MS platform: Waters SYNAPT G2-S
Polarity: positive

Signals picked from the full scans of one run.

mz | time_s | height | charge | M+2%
175.918 | 153 | 1.5e2 | - | -
155.974 | 153 | 1.4e2 | - | -
181.986 | 153 | 9.8e1 | - | -
213.888 | 154 | 2.5e2 | - | -
231.891 | 154 | 8.2e1 | - | -
149.023 | 154 | 3.0e2 | - | -
201.887 | 154 | 2.3e2 | - | -
217.859 | 154 | 2.1e2 | - | -
262.856 | 154 | 1.9e2 | - | -
101.940 | 154 | 1.3e2 | - | -
163.038 | 154 | 1.1e2 | - | -
140.069 | 154 | 1.1e2 | - | -
89.071 | 154 | 1.0e2 | - | -
104.009 | 155 | 3.0e2 | - | -
178.912 | 155 | 1.4e2 | - | -
295.837 | 155 | 1.1e2 | - | -
138.988 | 156 | 1.4e2 | - | -
307.860 | 156 | 1.3e2 | - | -
158.962 | 156 | 1.2e2 | - | -
135.990 | 156 | 7.2e1 | - | -
190.933 | 157 | 2.9e2 | - | -
242.883 | 157 | 1.2e2 | - | -
144.982 | 157 | 1.0e2 | - | -
152.056 | 157 | 9.8e1 | - | -
241.883 | 158 | 3.6e2 | - | -
179.916 | 158 | 2.4e2 | - | -
197.129 | 158 | 1.9e2 | - | -
229.141 | 158 | 1.2e2 | - | -
218.926 | 158 | 1.1e2 | - | -
173.869 | 158 | 8.4e1 | - | -
183.115 | 159 | 2.1e2 | - | -
158.973 | 159 | 1.6e2 | - | -
154.985 | 159 | 8.5e1 | - | -
105.032 | 159 | 8.5e1 | - | -
142.964 | 160 | 3.3e2 | - | -
112.970 | 160 | 9.8e1 | - | -
111.091 | 160 | 8.4e1 | - | -
347.818 | 161 | 9.5e1 | - | -
170.977 | 161 | 3.6e2 | - | -
122.059 | 161 | 1.3e2 | - | -
110.009 | 161 | 9.2e1 | - | -
246.860 | 162 | 3.8e2 | - | -
195.909 | 162 | 2.0e2 | - | -
208.943 | 162 | 9.3e1 | - | -
112.955 | 163 | 2.0e2 | - | -
429.237 | 163 | 1.8e2 | - | -
152.979 | 163 | 1.6e2 | - | -
131.949 | 163 | 8.9e1 | - | -
98.973 | 165 | 1.7e2 | - | -
194.937 | 165 | 1.6e2 | - | -
184.884 | 166 | 2.8e2 | - | -
218.930 | 166 | 2.1e2 | - | -
94.965 | 166 | 2.1e2 | - | -
207.986 | 166 | 1.6e2 | - | -
184.990 | 166 | 1.5e2 | - | -
219.932 | 166 | 1.4e2 | - | -
86.018 | 166 | 9.6e1 | - | -
190.933 | 167 | 2.6e2 | - | -
127.956 | 167 | 1.8e2 | - | -
191.915 | 167 | 1.4e2 | - | -
258.885 | 167 | 3.2e2 | - | -
150.913 | 167 | 1.7e2 | - | -
114.973 | 167 | 1.5e2 | - | -
140.069 | 167 | 1.1e2 | - | -
154.991 | 167 | 9.3e1 | - | -
143.959 | 168 | 3.4e2 | - | -
192.938 | 168 | 2.3e2 | - | -
197.128 | 168 | 1.8e2 | - | -
236.938 | 168 | 1.7e2 | - | -
92.967 | 168 | 1.6e2 | - | -
270.885 | 168 | 7.9e1 | - | -
173.928 | 169 | 2.0e2 | - | -
259.894 | 169 | 1.7e2 | - | -
93.974 | 169 | 1.3e2 | - | -
151.922 | 170 | 3.0e2 | - | -
114.969 | 170 | 2.9e2 | - | -
90.977 | 170 | 1.2e2 | - | -
222.959 | 170 | 9.5e1 | - | -
260.934 | 170 | 7.8e1 | - | -
111.969 | 171 | 3.4e2 | - | -
134.941 | 171 | 3.0e2 | - | -
94.966 | 171 | 2.5e2 | - | -
154.982 | 171 | 1.4e2 | - | -
242.889 | 171 | 1.2e2 | - | -
280.868 | 171 | 8.9e1 | - | -
140.963 | 172 | 1.9e2 | - | -
201.864 | 172 | 1.3e2 | - | -
170.096 | 172 | 1.2e2 | - | -
158.958 | 172 | 9.4e1 | - | -
137.964 | 173 | 3.3e2 | - | -
214.913 | 173 | 2.1e2 | - | -
186.900 | 173 | 1.1e2 | - | -
126.987 | 173 | 9.9e1 | - | -
139.964 | 174 | 2.5e2 | - | -
279.864 | 174 | 1.7e2 | - | -
191.142 | 174 | 1.5e2 | - | -
413.264 | 174 | 1.3e2 | - | -
159.969 | 174 | 7.6e1 | - | -
194.118 | 175 | 4.1e2 | - | -
219.934 | 175 | 1.8e2 | - | -
153.913 | 175 | 1.3e2 | - | -
161.097 | 175 | 1.2e2 | - | -
168.013 | 175 | 9.2e1 | - | -
162.937 | 175 | 8.6e1 | - | -
192.942 | 175 | 3.1e2 | - | -
124.957 | 175 | 1.9e2 | - | -
175.918 | 175 | 1.3e2 | - | -
319.955 | 175 | 1.1e2 | - | -
88.014 | 175 | 1.0e2 | - | -
95.973 | 178 | 4.1e2 | - | -
184.992 | 178 | 1.8e2 | - | -
130.007 | 178 | 1.4e2 | - | -
96.971 | 178 | 1.2e2 | - | -
200.148 | 178 | 9.6e1 | - | -
101.964 | 179 | 1.6e2 | - | -
170.928 | 179 | 1.1e2 | - | -
243.885 | 179 | 8.7e1 | - | -
260.939 | 179 | 7.6e1 | - | -
241.885 | 179 | 3.1e2 | - | -
244.866 | 179 | 1.5e2 | - | -
179.065 | 179 | 1.0e2 | - | -
142.965 | 180 | 3.4e2 | - | -
104.008 | 180 | 2.9e2 | - | -
114.965 | 180 | 1.9e2 | - | -
171.147 | 180 | 1.8e2 | - | -
197.125 | 180 | 1.5e2 | - | -
277.877 | 180 | 1.5e2 | - | -
98.985 | 180 | 1.2e2 | - | -
219.894 | 180 | 1.2e2 | - | -
115.980 | 180 | 1.2e2 | - | -
307.858 | 180 | 1.1e2 | - | -
138.970 | 181 | 2.4e2 | - | -
86.953 | 181 | 2.2e2 | - | -
109.969 | 181 | 1.8e2 | - | -
217.856 | 181 | 1.3e2 | - | -
209.982 | 181 | 1.3e2 | - | -
152.903 | 181 | 1.1e2 | - | -
116.931 | 181 | 1.1e2 | - | -
124.955 | 181 | 8.4e1 | - | -
171.149 | 182 | 3.9e2 | - | -
218.926 | 182 | 1.5e2 | - | -
177.124 | 182 | 9.8e1 | - | -
151.922 | 182 | 3.6e2 | - | -
219.937 | 182 | 1.8e2 | - | -
116.975 | 182 | 1.7e2 | - | -
163.038 | 182 | 9.3e1 | - | -
139.989 | 183 | 4.6e2 | - | -
112.970 | 183 | 1.9e2 | - | -
166.958 | 183 | 1.7e2 | - | -
181.932 | 184 | 2.4e2 | - | -
155.975 | 184 | 1.8e2 | - | -
161.012 | 184 | 1.6e2 | - | -
219.899 | 184 | 9.6e1 | - | -
131.082 | 184 | 9.3e1 | - | -
142.961 | 185 | 2.9e2 | - | -
149.953 | 186 | 7.5e1 | - | -
156.041 | 187 | 2.6e2 | - | -
139.963 | 187 | 2.5e2 | - | -
217.860 | 187 | 1.6e2 | - | -
93.974 | 187 | 1.6e2 | - | -
222.954 | 187 | 8.8e1 | - | -
170.978 | 188 | 4.2e2 | - | -
413.265 | 188 | 2.4e2 | - | -
158.973 | 188 | 1.1e2 | - | -
241.881 | 190 | 3.2e2 | - | -
186.899 | 190 | 9.4e1 | - | -
295.838 | 191 | 1.3e2 | - | -
195.122 | 191 | 8.1e1 | - | -
86.018 | 192 | 1.5e2 | - | -
172.978 | 192 | 1.4e2 | - | -
141.983 | 192 | 3.0e2 | - | -
190.943 | 192 | 1.5e2 | - | -
194.955 | 192 | 1.3e2 | - | -
114.971 | 193 | 2.2e2 | - | -
154.981 | 193 | 1.7e2 | - | -
130.966 | 193 | 9.5e1 | - | -
136.930 | 194 | 4.7e2 | - | -
127.979 | 194 | 4.0e2 | - | -
250.954 | 194 | 1.8e2 | - | -
214.915 | 195 | 3.3e2 | - | -
104.008 | 195 | 3.3e2 | - | -
258.890 | 195 | 1.4e2 | - | -
133.926 | 195 | 1.2e2 | - | -
201.864 | 195 | 1.1e2 | - | -
183.112 | 196 | 3.3e2 | - | -
178.907 | 196 | 1.7e2 | - | -
201.885 | 196 | 1.6e2 | - | -
218.862 | 196 | 1.5e2 | - | -
214.918 | 196 | 3.7e2 | - | -
98.985 | 196 | 1.8e2 | - | -
196.914 | 196 | 1.4e2 | - | -
192.946 | 197 | 2.6e2 | - | -
177.957 | 197 | 1.4e2 | - | -
152.903 | 197 | 1.2e2 | - | -
88.014 | 197 | 6.2e1 | - | -
182.960 | 198 | 2.9e2 | - | -
258.884 | 198 | 2.1e2 | - | -
102.013 | 198 | 2.1e2 | - | -
143.959 | 198 | 2.1e2 | - | -
281.098 | 198 | 1.5e2 | - | -
